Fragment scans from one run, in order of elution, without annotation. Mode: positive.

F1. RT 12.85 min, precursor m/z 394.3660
- 394.363 = 100.0
- 340.367 = 7.3
- 303.236 = 7.6
- 298.204 = 7.3
- 284.329 = 9.8
- 283.141 = 7.4
- 268.185 = 9.3
- 264.273 = 10.5
- 257.116 = 8.0
- 251.156 = 7.3
- 229.209 = 9.5
- 206.130 = 8.8
- 189.100 = 7.2
- 188.101 = 11.5
- 185.084 = 8.9
- 184.083 = 29.9
- 175.082 = 6.6
- 149.027 = 8.9
- 136.104 = 8.9
- 135.102 = 6.6
- 134.103 = 12.1
- 125.009 = 7.3

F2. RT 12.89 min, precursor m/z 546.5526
- 546.550 = 12.3
- 528.528 = 7.3
- 508.347 = 6.7
- 507.134 = 7.0
- 414.002 = 6.6
- 413.424 = 6.8
- 399.137 = 7.3
- 294.292 = 7.9
- 281.279 = 6.8
- 280.275 = 12.2
- 264.285 = 9.5
- 263.272 = 13.6
- 262.265 = 100.0
- 251.265 = 8.5
- 250.266 = 10.8
- 236.074 = 6.8
- 235.159 = 8.4
- 184.116 = 6.7
- 149.139 = 7.5
- 121.098 = 7.0
- 94.062 = 8.3
- 68.101 = 9.5

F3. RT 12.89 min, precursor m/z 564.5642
- 284.307 = 5.3
- 282.292 = 4.1
- 280.279 = 23.0
- 265.285 = 7.3
- 264.282 = 17.5
- 263.269 = 27.0
- 262.267 = 100.0
- 252.282 = 4.2
- 250.264 = 12.1

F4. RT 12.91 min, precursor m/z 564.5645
- 546.555 = 8.5
- 282.295 = 12.3
- 280.279 = 19.3
- 265.285 = 19.5
- 264.283 = 69.2
- 263.270 = 25.7
- 262.267 = 100.0
- 252.282 = 5.8
- 251.268 = 6.5
- 250.263 = 26.7
- 236.254 = 7.5
- 135.124 = 4.6
- 121.109 = 5.6

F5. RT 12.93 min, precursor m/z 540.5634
- 524.557 = 5.9
- 523.556 = 26.0
- 522.552 = 62.7
- 504.545 = 8.9
- 323.355 = 4.2
- 302.323 = 7.0
- 286.315 = 4.9
- 285.314 = 6.2
- 284.311 = 53.4
- 283.292 = 5.4
- 282.293 = 27.5
- 267.303 = 10.0
- 266.298 = 36.7
- 265.286 = 23.2
- 264.282 = 100.0
- 256.279 = 24.0
- 254.298 = 6.7
- 253.289 = 7.5
- 252.284 = 14.6
- 165.999 = 4.5
- 109.106 = 5.3

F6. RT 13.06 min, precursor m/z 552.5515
- 534.542 = 5.4
- 517.561 = 5.2
- 516.530 = 4.3
- 296.306 = 7.7
- 283.288 = 6.9
- 282.289 = 19.3
- 279.296 = 4.9
- 278.293 = 38.4
- 268.272 = 5.0
- 266.290 = 8.0
- 265.280 = 16.6
- 264.276 = 100.0
- 256.275 = 4.6
- 252.275 = 14.3
- 251.263 = 7.9
- 250.261 = 19.8
- 238.262 = 4.9
- 236.243 = 6.9
- 202.980 = 8.3

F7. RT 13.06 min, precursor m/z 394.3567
- 394.359 = 100.0
- 375.379 = 10.7
- 350.268 = 10.7
- 350.216 = 9.8
- 349.242 = 11.3
- 347.228 = 11.5
- 335.192 = 10.2
- 324.274 = 10.0
- 315.161 = 10.0
- 309.246 = 11.7
- 305.156 = 8.9
- 293.185 = 9.3
- 267.131 = 10.9
- 264.315 = 10.6
- 264.276 = 11.1
- 219.117 = 11.5
- 184.075 = 21.1
- 171.008 = 9.6
- 158.066 = 8.7
- 149.080 = 9.6
- 134.101 = 22.2
- 94.126 = 9.1

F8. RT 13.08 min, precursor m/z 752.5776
- 611.548 = 14.2
- 393.303 = 15.2
- 392.303 = 48.6
- 362.284 = 74.3
- 361.282 = 100.0
- 307.305 = 36.5
- 294.327 = 20.2
- 287.237 = 16.6
- 269.232 = 16.3
- 227.186 = 15.8
- 213.172 = 11.1
- 205.129 = 9.7
- 204.205 = 12.5
- 203.183 = 37.3
- 189.140 = 10.7
- 187.151 = 15.1
- 181.086 = 10.0
- 171.124 = 9.7
- 161.097 = 11.3
- 160.126 = 11.1
- 149.130 = 11.3
- 133.111 = 12.8

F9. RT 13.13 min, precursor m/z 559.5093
- 559.511 = 100.0
- 557.517 = 5.3
- 557.444 = 6.8
- 557.380 = 3.9
- 530.206 = 4.7
- 527.454 = 3.9
- 526.455 = 7.3
- 516.410 = 4.5
- 508.480 = 4.7
- 507.187 = 3.0
- 457.272 = 4.0
- 453.103 = 4.3
- 422.832 = 4.9
- 418.340 = 3.3
- 410.252 = 3.8
- 355.200 = 4.1
- 301.284 = 3.3
- 252.268 = 4.0
- 223.033 = 3.7
- 161.095 = 4.5
- 125.098 = 3.8
- 123.043 = 6.2

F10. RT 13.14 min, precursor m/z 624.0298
- 622.024 = 100.0
- 558.010 = 4.0
- 540.000 = 13.1
- 477.983 = 6.8
- 455.983 = 4.6

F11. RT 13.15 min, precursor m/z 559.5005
- 559.501 = 100.0
- 557.473 = 6.1
- 557.267 = 3.3
- 544.791 = 3.8
- 531.731 = 3.5
- 514.393 = 3.2
- 502.395 = 4.8
- 487.388 = 4.0
- 414.127 = 3.4
- 393.956 = 3.7
- 364.291 = 4.1
- 338.792 = 3.2
- 331.945 = 5.2
- 290.943 = 3.4
- 279.962 = 5.3
- 268.722 = 3.5
- 265.182 = 3.4
- 264.264 = 4.8
- 234.151 = 3.6
- 231.155 = 3.2
- 165.090 = 4.1
- 105.056 = 4.8

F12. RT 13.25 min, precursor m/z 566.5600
- 310.314 = 4.1
- 292.304 = 19.7
- 282.285 = 17.3
- 265.277 = 24.6
- 264.273 = 100.0
- 254.251 = 4.2
- 252.272 = 9.6
- 236.241 = 10.7

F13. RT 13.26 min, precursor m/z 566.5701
- 548.555 = 4.8
- 530.546 = 6.5
- 310.322 = 7.8
- 292.310 = 21.3
- 284.314 = 4.7
- 282.289 = 16.6
- 265.283 = 21.3
- 264.331 = 4.2
- 264.278 = 100.0
- 253.282 = 6.3
- 252.276 = 15.5
- 237.252 = 5.1
- 236.246 = 30.7

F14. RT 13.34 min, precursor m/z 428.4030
- 428.403 = 100.0
- 426.346 = 4.3
- 416.666 = 4.8
- 385.189 = 4.4
- 353.126 = 4.6
- 328.276 = 4.6
- 326.173 = 4.2
- 315.199 = 5.9
- 285.720 = 4.9
- 255.160 = 5.3
- 247.175 = 4.9
- 246.192 = 5.5
- 244.190 = 4.7
- 239.129 = 5.0
- 231.189 = 6.4
- 227.087 = 4.9
- 171.015 = 5.1
- 164.121 = 4.8
- 134.100 = 5.3
- 116.056 = 6.2
- 101.075 = 4.2
- 63.947 = 5.9

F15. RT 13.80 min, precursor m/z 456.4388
- 456.437 = 100.0
- 454.534 = 7.4
- 454.466 = 6.4
- 452.523 = 7.6
- 450.339 = 10.0
- 440.393 = 8.8
- 427.076 = 9.3
- 412.181 = 8.0
- 411.326 = 7.3
- 403.370 = 9.0
- 400.285 = 10.6
- 369.202 = 6.9
- 341.229 = 7.8
- 301.228 = 6.2
- 294.105 = 6.7
- 284.309 = 8.0
- 268.269 = 10.6
- 233.119 = 8.3
- 225.059 = 11.1
- 174.126 = 7.1
- 173.023 = 7.3
- 105.076 = 10.2

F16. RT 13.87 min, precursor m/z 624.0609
- 624.052 = 7.9
- 622.058 = 100.0
- 558.040 = 7.1
- 541.035 = 5.8
- 540.032 = 10.2
- 478.010 = 9.1
- 476.014 = 7.7
- 413.990 = 4.5
- 393.993 = 5.3
- 331.966 = 4.2
- 290.945 = 5.1

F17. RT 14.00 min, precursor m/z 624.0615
- 624.057 = 5.0
- 622.057 = 100.0
- 558.035 = 7.3
- 540.027 = 18.8
- 478.008 = 12.9
- 476.015 = 4.7
- 413.991 = 4.2
- 393.988 = 5.7
- 373.980 = 5.9
- 331.965 = 4.5
- 289.959 = 5.0
- 248.986 = 5.4

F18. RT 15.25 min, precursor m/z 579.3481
- 579.344 = 100.0
- 577.321 = 22.8
- 576.376 = 8.8
- 561.380 = 8.8
- 493.227 = 7.7
- 455.216 = 8.8
- 445.149 = 7.5
- 399.055 = 10.6
- 373.224 = 9.0
- 372.215 = 7.5
- 359.151 = 7.7
- 328.234 = 10.8
- 327.224 = 20.0
- 300.197 = 10.0
- 266.287 = 8.8
- 242.011 = 7.9
- 241.041 = 7.9
- 227.078 = 8.8
- 218.892 = 8.4
- 214.078 = 8.3
- 184.883 = 10.2
- 119.040 = 10.0

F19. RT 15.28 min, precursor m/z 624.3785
- 624.371 = 17.4
- 622.028 = 100.0
- 621.884 = 6.5
- 621.809 = 7.2
- 621.469 = 5.8
- 558.018 = 7.6
- 548.014 = 6.1
- 540.006 = 18.1
- 495.990 = 6.0
- 477.992 = 6.3
- 469.892 = 6.4
- 456.980 = 6.0
- 456.264 = 6.4
- 455.984 = 12.8
- 352.033 = 5.6
- 351.969 = 6.5
- 336.948 = 7.3
- 331.953 = 7.3
- 269.938 = 5.8
- 255.058 = 5.6
- 232.984 = 6.3
- 147.014 = 6.1

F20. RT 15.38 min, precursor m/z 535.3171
- 535.320 = 100.0
- 533.387 = 10.6
- 533.305 = 24.7
- 507.415 = 11.7
- 460.337 = 13.0
- 457.816 = 9.7
- 410.204 = 11.3
- 409.182 = 10.6
- 367.186 = 9.1
- 352.721 = 9.3
- 349.220 = 12.1
- 309.052 = 9.7
- 308.706 = 13.0
- 298.943 = 9.1
- 287.014 = 8.8
- 248.885 = 11.5
- 243.124 = 10.8
- 233.079 = 9.3
- 200.811 = 10.6
- 186.030 = 11.7
- 184.058 = 12.8
- 158.962 = 13.7

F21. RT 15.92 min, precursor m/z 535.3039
- 535.298 = 100.0
- 533.508 = 10.9
- 533.406 = 10.3
- 533.311 = 9.4
- 531.362 = 10.3
- 471.409 = 10.7
- 463.215 = 9.6
- 461.151 = 10.5
- 449.492 = 9.2
- 435.257 = 9.6
- 365.171 = 9.4
- 356.243 = 9.4
- 339.169 = 9.8
- 329.195 = 13.1
- 323.142 = 9.8
- 308.976 = 10.7
- 282.264 = 9.8
- 258.096 = 10.9
- 233.073 = 10.7
- 199.049 = 9.8
- 183.057 = 11.4
- 174.155 = 13.1

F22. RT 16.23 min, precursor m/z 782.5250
- 782.526 = 72.6
- 780.507 = 5.7
- 725.457 = 8.3
- 724.456 = 22.3
- 723.455 = 44.4
- 601.475 = 5.4
- 600.471 = 23.0
- 599.468 = 61.3
- 578.491 = 11.1
- 577.486 = 29.0
- 467.229 = 4.3
- 184.063 = 19.5
- 146.974 = 100.0

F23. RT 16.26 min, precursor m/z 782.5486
- 782.548 = 70.8
- 724.480 = 16.2
- 723.476 = 47.8
- 601.489 = 4.5
- 600.490 = 23.8
- 599.486 = 58.4
- 578.508 = 13.1
- 577.504 = 33.0
- 184.069 = 22.3
- 147.982 = 4.9
- 146.979 = 100.0

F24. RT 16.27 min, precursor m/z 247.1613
- 165.109 = 11.0
- 148.084 = 37.5
- 125.087 = 9.7
- 124.085 = 100.0
- 107.058 = 11.5

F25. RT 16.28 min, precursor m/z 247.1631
- 165.111 = 12.5
- 149.088 = 5.3
- 148.085 = 28.1
- 125.088 = 9.2
- 124.086 = 100.0
- 107.059 = 7.6

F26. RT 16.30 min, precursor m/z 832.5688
- 832.569 = 80.5
- 777.544 = 10.9
- 774.498 = 46.5
- 773.587 = 10.1
- 773.495 = 80.1
- 747.480 = 10.5
- 689.644 = 13.2
- 652.590 = 9.9
- 651.518 = 11.8
- 650.510 = 50.0
- 649.508 = 89.4
- 629.545 = 9.7
- 628.526 = 10.4
- 627.525 = 25.5
- 478.317 = 17.2
- 395.312 = 9.0
- 341.294 = 11.4
- 283.011 = 10.7
- 207.993 = 16.1
- 184.070 = 100.0
- 146.980 = 90.5
- 135.113 = 13.5

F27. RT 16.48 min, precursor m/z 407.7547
- 355.191 = 69.3
- 354.198 = 22.9
- 353.174 = 21.3
- 338.200 = 18.2
- 337.182 = 100.0
- 335.167 = 48.2
- 334.160 = 23.3
- 333.148 = 24.7
- 330.034 = 19.5
- 313.207 = 22.9
- 256.005 = 29.8
- 255.069 = 22.4
- 251.075 = 20.2
- 237.991 = 20.2
- 184.076 = 26.9
- 181.022 = 27.8
- 166.059 = 28.9
- 165.034 = 18.4
- 163.015 = 80.6
- 156.991 = 20.2
- 137.001 = 17.6
- 125.002 = 29.8

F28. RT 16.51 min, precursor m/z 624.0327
- 622.029 = 100.0
- 540.005 = 12.5
- 477.989 = 5.4

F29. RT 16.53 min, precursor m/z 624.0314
- 622.029 = 100.0
- 558.015 = 4.8
- 540.005 = 13.7
- 477.989 = 4.1

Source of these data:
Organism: Homo sapiens
Mass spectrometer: maXis
Study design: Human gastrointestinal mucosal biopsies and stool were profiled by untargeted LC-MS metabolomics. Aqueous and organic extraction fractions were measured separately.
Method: organic extract, maXis
Material: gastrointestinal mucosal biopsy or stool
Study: Human dataset
Keywords: Human, Gastrointestinal tract
